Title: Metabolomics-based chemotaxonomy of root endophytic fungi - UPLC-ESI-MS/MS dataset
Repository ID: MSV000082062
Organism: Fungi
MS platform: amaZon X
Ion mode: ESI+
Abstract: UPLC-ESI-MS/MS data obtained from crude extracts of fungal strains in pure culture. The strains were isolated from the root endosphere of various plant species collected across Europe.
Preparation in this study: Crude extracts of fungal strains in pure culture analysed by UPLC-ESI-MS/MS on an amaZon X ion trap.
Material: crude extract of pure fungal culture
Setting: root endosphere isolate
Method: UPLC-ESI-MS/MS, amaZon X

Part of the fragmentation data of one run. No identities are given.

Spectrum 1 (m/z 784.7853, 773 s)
783.1063 34
782.4595 37
768.4119 63
767.3608 99
766.5606 25
766.2742 35
765.6791 38
765.3495 90
754.4291 27
751.4826 29
747.5062 49
746.2736 25
739.2045 39
737.2789 38
735.3746 22
725.3035 23
699.4890 100
697.3032 23
619.3682 24
613.2537 23
608.3981 29
599.3688 38
578.1792 29
577.1388 26
569.6505 27
559.2218 35
528.1160 40
503.8970 22
503.1200 45
501.2241 53
448.2411 25
442.8035 21
416.8967 22
394.9594 22
377.0948 26
275.0219 27

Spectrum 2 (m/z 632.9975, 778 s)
631.2679 15
615.4178 10
613.5978 11
601.0927 6
600.1721 10
599.1077 15
573.1942 9
567.2097 6
558.1779 10
551.0886 11
529.9904 6
441.0058 19
425.9699 9
424.9959 55
423.9388 38
422.9838 100
413.2405 6
404.9803 8
397.0613 7
381.1121 13
378.9632 7
376.9621 6
354.9593 6
342.9749 63
334.9352 19
328.9395 7
326.9776 62
320.1780 8
319.0032 12
298.9033 8
295.0553 13
283.1776 11
281.1469 7
236.8656 6
230.9671 15
198.9730 8

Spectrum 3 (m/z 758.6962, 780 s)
740.1094 37
739.4227 43
731.4205 34
722.4908 34
675.2383 34
672.3943 100
671.6143 74
671.3619 84
619.2386 41
617.3486 89
613.1679 39
589.2720 43
583.2737 89
577.3351 36
576.5219 30
561.3073 43
561.0216 37
560.0902 34
557.2721 31
531.1151 45
520.1934 35
519.5531 34
509.9905 30
508.1364 32
498.1557 36
487.3983 32
476.1370 51
460.1784 30
429.1509 29
428.9409 36
401.0846 44
381.0224 40
333.8971 31
303.8351 34
272.7717 43
265.9011 32

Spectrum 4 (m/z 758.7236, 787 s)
739.5252 66
739.3717 64
713.6216 27
713.3380 31
712.5226 27
698.4214 30
676.3934 52
675.4953 27
675.2676 100
674.4500 34
673.3599 38
646.2349 27
639.3923 46
634.2717 25
623.1559 25
613.0848 35
573.2811 28
529.8975 37
510.2707 37
509.0619 60
504.9907 43
504.0768 47
496.0855 34
489.0537 28
481.1997 26
480.5051 37
480.2127 47
478.1472 79
465.0956 28
462.9604 29
450.9595 32
444.9594 30
338.9904 25
330.8372 31
326.9990 33
296.9613 32

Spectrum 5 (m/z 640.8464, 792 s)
622.4628 7
604.3242 4
597.5530 4
596.2752 7
593.3672 5
589.5529 4
567.0847 4
558.5004 4
556.8654 3
525.1476 10
509.3348 3
493.1479 5
487.2412 3
479.1703 3
476.0561 4
467.0781 6
391.9911 5
390.9594 5
362.1156 7
360.7943 11
359.0489 8
326.8908 4
318.1465 3
311.0532 5
284.3041 11
283.9966 11
283.1432 100

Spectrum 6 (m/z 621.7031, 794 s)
541.4904 5
363.0223 3
343.9706 26
342.9584 100
327.8970 13
326.9864 70

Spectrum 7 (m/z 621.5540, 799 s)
603.3447 14
602.5237 41
590.2414 8
589.1914 62
587.2704 7
579.3661 18
534.1473 16
481.1125 25
463.1711 44
461.0846 13
457.1157 21
451.0531 26
449.0534 21
445.0218 14
437.1471 17
394.9283 23
391.0219 26
381.0526 13
377.1165 12
365.0245 11
344.0217 19
343.0049 100
338.0844 15
327.9620 31
326.9136 82
324.9908 18
320.9646 17
318.2414 13
310.1105 44
280.8973 10
278.9596 23
273.9308 7
273.0219 26
267.0217 26
263.9588 16
245.8655 46

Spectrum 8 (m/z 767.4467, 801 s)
765.4860 16
751.3033 10
749.2875 11
748.5969 23
739.2659 24
737.3978 18
735.2926 37
734.4976 10
734.2637 18
724.3671 33
723.3188 12
707.3868 24
679.3656 10
664.3511 11
654.2155 19
647.2723 12
638.2506 17
624.4515 21
613.4705 13
585.4534 10
559.1095 10
558.2808 12
532.3043 11
514.2250 11
504.0905 12
488.9952 13
487.9431 17
486.9894 100
482.0408 14
480.1154 11
468.7721 10
437.9330 9
436.9084 24
388.9292 11
326.6699 14
281.0245 26

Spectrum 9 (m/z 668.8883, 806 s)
312.1528 24
311.1218 100
284.1529 13
283.1078 88

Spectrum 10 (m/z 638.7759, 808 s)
509.1892 7
508.1260 36
507.1318 100
470.1067 4
469.1183 15
358.9486 5
328.1740 4
312.1302 13
311.1066 83
284.1393 9
283.1237 69

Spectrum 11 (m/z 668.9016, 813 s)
651.6160 15
647.2745 28
637.2405 16
632.3343 16
626.3971 31
614.0214 15
610.2402 27
609.4313 15
601.4180 33
587.1995 33
587.0318 35
585.2738 26
584.9658 18
570.6173 25
552.1786 20
550.1471 16
543.2527 39
533.4282 23
525.1113 22
523.0220 15
510.1155 47
507.0869 34
471.1052 41
417.0530 25
388.9540 19
387.9912 42
368.1780 17
356.7717 19
347.0530 24
324.9284 44
312.2502 57
311.0648 73
295.1468 21
283.1646 100
259.8658 19
230.8345 22

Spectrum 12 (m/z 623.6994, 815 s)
344.8888 10
343.9654 14
342.9554 73
327.9832 12
326.9735 100
289.0218 10
